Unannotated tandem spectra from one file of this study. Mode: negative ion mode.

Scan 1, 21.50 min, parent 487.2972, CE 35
{175.038, 8}; {193.050, 4}; {201.129, 8}; {272.152, 6}; {273.155, 12}; {275.224, 5}; {293.237, 9}; {311.249, 100}; {312.252, 15}; {367.190, 5}; {370.049, 5}; {419.301, 5}; {425.291, 17}; {426.295, 3}; {427.271, 3}; {429.232, 49}; {430.235, 11}; {443.304, 10}; {467.154, 9}; {469.285, 39}; {469.321, 5}; {470.289, 6}

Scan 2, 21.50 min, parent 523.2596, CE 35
{465.295, 100}; {466.298, 21}

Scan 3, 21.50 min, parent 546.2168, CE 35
{369.266, 8}; {370.132, 15}; {370.259, 24}; {371.189, 10}; {371.243, 5}; {383.153, 40}; {384.156, 8}; {465.304, 6}; {466.204, 18}; {467.209, 5}; {467.264, 8}; {479.228, 10}; {479.265, 7}; {484.216, 21}; {485.216, 4}; {500.210, 100}; {501.211, 31}; {502.226, 55}; {503.228, 16}; {510.194, 4}; {528.205, 34}; {529.209, 11}

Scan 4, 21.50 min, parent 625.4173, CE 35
{193.054, 13}; {303.120, 48}; {335.113, 14}; {357.136, 93}; {358.139, 16}; {361.130, 16}; {375.148, 100}; {376.152, 15}; {381.191, 51}; {401.129, 16}; {419.142, 83}; {420.146, 14}; {448.349, 44}; {449.208, 28}; {449.252, 34}; {449.354, 25}; {449.368, 22}; {449.710, 14}; {509.269, 23}; {537.231, 36}; {537.732, 22}; {607.404, 24}

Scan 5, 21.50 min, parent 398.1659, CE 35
{318.134, 100}; {319.087, 19}

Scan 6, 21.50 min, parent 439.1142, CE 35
{232.983, 11}; {263.082, 100}; {264.085, 10}; {381.155, 4}; {403.137, 6}

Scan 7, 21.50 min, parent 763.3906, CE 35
{381.090, 100}; {381.986, 4}; {382.080, 3}

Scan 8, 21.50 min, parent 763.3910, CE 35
{381.103, 100}; {382.021, 4}; {382.042, 3}

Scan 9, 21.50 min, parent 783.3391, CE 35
{251.062, 5}; {273.046, 19}; {291.059, 13}; {295.056, 100}; {296.060, 9}; {317.040, 24}; {465.292, 4}; {703.371, 3}

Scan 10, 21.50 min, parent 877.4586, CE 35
{365.067, 3}; {381.155, 34}; {382.157, 4}; {383.153, 5}; {465.248, 6}; {495.260, 6}; {495.295, 100}; {496.066, 11}; {496.298, 19}; {497.075, 9}; {701.383, 4}

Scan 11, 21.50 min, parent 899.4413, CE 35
{381.156, 10}; {495.296, 99}; {496.299, 18}; {515.261, 4}; {517.278, 28}; {518.281, 4}; {535.288, 18}; {577.298, 4}; {578.181, 6}; {591.278, 24}; {592.281, 4}; {631.309, 40}; {632.312, 7}; {651.299, 31}; {652.302, 5}; {693.309, 100}; {694.192, 7}; {694.312, 15}; {723.409, 64}; {724.412, 16}; {840.301, 5}

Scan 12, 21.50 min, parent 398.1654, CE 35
{318.201, 100}; {319.205, 17}

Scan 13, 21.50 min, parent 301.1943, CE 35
{115.051, 100}; {116.054, 3}; {185.136, 4}; {221.066, 5}; {221.103, 7}; {239.188, 4}; {283.218, 4}

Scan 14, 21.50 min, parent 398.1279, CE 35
{318.171, 100}; {319.174, 15}

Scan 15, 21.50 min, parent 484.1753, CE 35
{211.013, 5}; {272.156, 100}; {273.160, 13}; {404.211, 5}

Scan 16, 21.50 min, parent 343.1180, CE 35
{125.003, 12}; {191.126, 100}; {192.129, 14}; {235.120, 11}; {263.117, 4}; {315.084, 3}; {324.220, 5}; {325.233, 3}

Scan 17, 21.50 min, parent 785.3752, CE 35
{381.194, 7}; {403.178, 33}; {404.182, 4}; {421.190, 7}; {433.279, 39}; {434.283, 7}; {579.226, 20}; {580.229, 4}; {609.327, 100}; {610.330, 28}

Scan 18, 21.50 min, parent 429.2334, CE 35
{173.074, 4}; {175.038, 6}; {193.051, 6}; {253.039, 68}; {253.119, 6}; {253.166, 3}; {253.202, 13}; {254.042, 9}; {255.003, 7}; {349.122, 25}; {349.268, 4}; {350.125, 4}; {361.069, 4}; {385.203, 5}; {385.256, 10}; {411.220, 100}; {411.274, 4}; {412.222, 11}; {413.200, 9}; {414.207, 39}; {415.211, 8}; {429.234, 3}

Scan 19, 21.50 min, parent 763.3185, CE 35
{381.155, 100}; {382.158, 13}

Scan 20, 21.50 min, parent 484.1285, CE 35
{210.991, 5}; {272.129, 100}; {273.132, 12}; {404.171, 6}

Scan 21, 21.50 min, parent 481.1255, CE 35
{154.960, 12}; {170.957, 4}; {184.973, 5}; {194.959, 7}; {198.952, 5}; {212.971, 7}; {230.979, 5}; {230.983, 22}; {256.961, 9}; {256.965, 31}; {274.973, 27}; {274.977, 100}; {275.975, 6}; {303.188, 4}; {305.079, 7}; {305.204, 5}; {418.202, 13}; {419.118, 11}; {435.114, 15}; {435.118, 4}; {437.129, 10}; {463.113, 15}

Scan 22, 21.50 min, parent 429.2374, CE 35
{175.043, 25}; {193.056, 17}; {231.057, 9}; {233.007, 11}; {253.043, 68}; {253.105, 26}; {253.123, 100}; {253.170, 8}; {253.207, 53}; {254.047, 7}; {254.127, 13}; {340.132, 11}; {349.126, 51}; {385.209, 9}; {385.260, 37}; {411.222, 65}; {411.280, 16}; {411.315, 7}; {412.225, 16}; {414.212, 40}; {415.216, 9}; {429.237, 16}

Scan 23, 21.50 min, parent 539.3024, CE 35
{175.044, 7}; {193.056, 100}; {194.059, 4}; {345.242, 7}; {363.254, 15}; {363.291, 35}; {364.294, 6}; {465.295, 9}; {477.332, 8}; {521.289, 3}; {521.327, 16}

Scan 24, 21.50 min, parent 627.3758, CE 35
{433.332, 3}; {448.306, 7}; {449.306, 11}; {450.312, 22}; {451.313, 7}; {451.345, 14}; {509.348, 12}; {547.365, 3}; {567.354, 19}; {581.257, 16}; {582.205, 3}; {582.256, 4}; {609.364, 100}; {610.367, 22}

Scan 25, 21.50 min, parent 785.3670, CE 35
{287.148, 3}; {375.172, 3}; {381.185, 8}; {403.169, 35}; {404.173, 5}; {421.181, 7}; {433.270, 45}; {434.274, 8}; {579.217, 21}; {580.220, 5}; {609.318, 100}; {610.321, 32}

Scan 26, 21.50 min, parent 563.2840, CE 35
{495.296, 100}; {496.299, 22}

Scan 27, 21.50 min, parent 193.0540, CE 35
{59.020, 43}; {71.021, 31}; {73.000, 22}; {73.036, 18}; {85.038, 22}; {89.033, 17}; {95.023, 4}; {101.034, 31}; {103.014, 10}; {113.035, 100}; {114.039, 3}; {131.048, 69}; {133.027, 5}; {137.074, 16}; {149.075, 5}; {150.070, 12}; {157.029, 10}; {163.040, 20}; {164.064, 5}; {175.042, 37}; {178.081, 17}

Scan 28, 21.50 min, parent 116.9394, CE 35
{59.019, 29}; {71.020, 78}; {73.036, 100}; {74.031, 23}; {87.017, 20}; {89.032, 25}; {98.034, 16}; {99.018, 31}

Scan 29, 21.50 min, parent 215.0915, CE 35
{171.097, 100}; {172.101, 4}

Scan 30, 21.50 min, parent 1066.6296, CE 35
{465.172, 3}; {600.331, 100}; {601.334, 20}; {798.361, 5}

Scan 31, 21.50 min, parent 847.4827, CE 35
{381.185, 6}; {465.286, 100}; {466.289, 20}; {671.432, 3}

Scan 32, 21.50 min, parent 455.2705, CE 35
{157.028, 3}; {175.040, 8}; {193.053, 3}; {249.085, 4}; {267.096, 8}; {279.184, 34}; {279.222, 100}; {280.187, 5}; {280.225, 13}; {376.247, 7}; {393.264, 25}; {394.268, 4}; {411.277, 4}; {437.258, 37}; {437.294, 6}; {438.262, 6}

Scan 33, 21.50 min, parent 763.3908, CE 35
{381.128, 100}

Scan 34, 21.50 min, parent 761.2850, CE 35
{251.037, 4}; {295.027, 100}; {296.030, 10}; {317.009, 6}; {443.175, 4}; {465.137, 3}; {465.249, 3}; {493.041, 13}

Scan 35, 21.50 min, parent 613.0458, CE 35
{215.070, 12}; {295.027, 100}; {296.030, 9}; {317.009, 3}

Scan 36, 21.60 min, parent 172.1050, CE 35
{155.962, 100}; {157.028, 71}

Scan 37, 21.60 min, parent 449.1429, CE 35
{175.024, 8}; {273.110, 7}; {381.155, 100}; {382.159, 51}; {383.153, 69}; {403.137, 15}; {404.140, 6}; {415.196, 6}

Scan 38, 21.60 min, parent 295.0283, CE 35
{215.126, 100}; {216.004, 10}; {250.985, 4}; {251.027, 5}

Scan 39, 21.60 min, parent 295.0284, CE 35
{215.041, 100}; {215.995, 10}; {251.005, 16}

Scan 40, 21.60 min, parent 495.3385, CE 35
{157.025, 7}; {175.037, 12}; {319.254, 59}; {320.257, 11}; {377.301, 5}; {381.187, 26}; {382.191, 7}; {413.192, 10}; {416.113, 6}; {431.100, 6}; {433.296, 15}; {434.300, 3}; {435.107, 5}; {435.311, 14}; {477.290, 10}; {477.325, 100}; {478.329, 17}

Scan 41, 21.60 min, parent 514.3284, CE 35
{446.274, 100}; {447.212, 26}

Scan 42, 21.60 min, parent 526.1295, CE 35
{186.954, 10}; {232.964, 19}; {274.978, 4}; {275.986, 9}; {292.990, 52}; {319.980, 100}; {320.983, 7}; {350.238, 4}; {365.128, 9}; {379.109, 6}; {419.144, 5}; {421.123, 5}; {459.157, 19}; {465.295, 3}; {480.120, 4}; {481.126, 21}; {482.133, 10}; {489.282, 5}

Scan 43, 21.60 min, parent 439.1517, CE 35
{170.995, 11}; {175.038, 17}; {190.987, 6}; {233.002, 56}; {263.103, 13}; {381.188, 100}; {382.191, 17}; {403.171, 5}; {421.140, 3}; {421.295, 3}

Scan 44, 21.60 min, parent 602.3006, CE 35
{381.209, 100}; {382.213, 14}; {399.220, 54}; {400.223, 8}; {426.159, 12}; {426.194, 59}; {427.198, 11}; {482.257, 24}; {523.252, 4}; {533.268, 10}; {534.234, 29}; {535.248, 10}; {602.299, 72}

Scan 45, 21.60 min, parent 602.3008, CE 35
{187.006, 6}; {352.086, 13}; {374.068, 6}; {381.210, 40}; {382.214, 7}; {399.220, 20}; {425.291, 7}; {426.159, 9}; {426.195, 100}; {426.230, 16}; {427.199, 19}; {465.248, 6}; {466.251, 9}; {482.253, 11}; {522.235, 13}; {523.253, 13}; {533.236, 20}; {534.239, 77}; {535.251, 38}; {557.059, 7}; {557.137, 15}; {566.147, 7}

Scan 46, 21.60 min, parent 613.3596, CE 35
{417.299, 4}; {435.311, 9}; {437.089, 3}; {437.241, 5}; {437.326, 7}; {493.280, 20}; {494.282, 4}; {495.332, 15}; {496.335, 4}; {553.337, 24}; {554.342, 5}; {567.170, 5}; {567.215, 12}; {568.208, 4}; {594.373, 19}; {595.346, 100}; {596.351, 22}

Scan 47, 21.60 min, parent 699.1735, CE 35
{215.070, 6}; {251.038, 4}; {273.020, 13}; {291.030, 13}; {295.027, 100}; {296.031, 9}; {317.009, 42}; {318.012, 3}; {451.031, 4}; {493.041, 58}; {494.044, 7}; {523.140, 5}; {523.292, 15}; {639.291, 7}

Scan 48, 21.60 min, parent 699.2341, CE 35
{215.089, 7}; {251.059, 3}; {273.043, 14}; {291.055, 12}; {295.053, 100}; {296.056, 10}; {317.037, 40}; {318.040, 3}; {493.084, 18}; {523.185, 9}

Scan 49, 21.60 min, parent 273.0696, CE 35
{187.151, 3}; {193.069, 4}; {193.105, 100}; {194.108, 10}

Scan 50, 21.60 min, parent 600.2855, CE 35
{241.012, 15}; {283.264, 32}; {284.267, 13}; {315.048, 17}; {325.903, 7}; {419.256, 27}; {420.260, 10}; {423.275, 5}; {425.020, 10}; {425.090, 4}; {425.291, 5}; {465.138, 16}; {465.249, 12}; {480.278, 69}; {481.081, 10}; {481.281, 16}; {533.083, 6}; {533.127, 5}; {533.236, 100}; {554.016, 15}; {555.075, 4}; {555.145, 6}

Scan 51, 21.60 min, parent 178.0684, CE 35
{133.989, 100}

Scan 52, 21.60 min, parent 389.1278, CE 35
{195.085, 10}; {230.117, 5}; {231.125, 5}; {233.141, 7}; {245.142, 9}; {248.129, 18}; {263.154, 57}; {264.158, 7}; {265.170, 5}; {289.136, 17}; {292.123, 8}; {307.148, 100}; {308.151, 13}; {309.164, 8}; {374.103, 5}

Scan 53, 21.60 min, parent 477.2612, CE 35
{175.024, 11}; {193.035, 9}; {223.170, 100}; {224.173, 10}; {227.129, 21}; {249.111, 15}; {286.217, 51}; {300.233, 18}; {301.181, 10}; {301.201, 13}; {301.227, 79}; {302.231, 12}; {343.239, 62}; {344.242, 10}; {345.218, 28}; {379.194, 31}; {387.229, 9}; {408.283, 26}; {408.872, 37}; {409.286, 11}; {432.044, 10}; {433.270, 33}

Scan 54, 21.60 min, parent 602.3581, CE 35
{199.028, 5}; {381.248, 100}; {382.251, 15}; {399.260, 50}; {400.263, 6}; {426.201, 4}; {426.236, 23}; {427.240, 4}; {482.303, 27}; {523.304, 5}; {602.357, 31}

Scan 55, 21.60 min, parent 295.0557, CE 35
{171.097, 4}; {215.091, 100}; {216.095, 8}; {251.062, 14}

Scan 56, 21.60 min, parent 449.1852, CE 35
{175.040, 4}; {381.192, 100}; {382.194, 53}; {383.191, 34}; {403.176, 7}; {404.178, 4}; {415.236, 4}

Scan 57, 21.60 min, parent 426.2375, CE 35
{192.054, 5}; {395.216, 7}; {396.224, 100}; {397.227, 19}; {410.204, 4}

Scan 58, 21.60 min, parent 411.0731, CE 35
{315.084, 17}; {316.089, 3}; {329.100, 100}; {330.103, 14}; {396.049, 15}

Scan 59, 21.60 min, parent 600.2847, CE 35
{241.011, 7}; {283.263, 18}; {284.267, 7}; {315.048, 8}; {365.067, 3}; {366.100, 3}; {379.194, 3}; {381.210, 5}; {419.256, 13}; {420.259, 5}; {424.214, 3}; {425.089, 4}; {425.300, 4}; {465.248, 20}; {480.278, 36}; {481.080, 3}; {481.280, 11}; {521.166, 4}; {533.236, 100}; {555.076, 7}; {555.144, 11}; {556.149, 4}

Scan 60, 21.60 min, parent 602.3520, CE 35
{199.021, 9}; {381.241, 100}; {382.245, 13}; {397.053, 8}; {399.254, 48}; {400.257, 6}; {426.195, 8}; {426.231, 29}; {427.073, 7}; {427.234, 5}; {482.297, 26}; {483.301, 4}; {523.298, 10}; {602.351, 24}
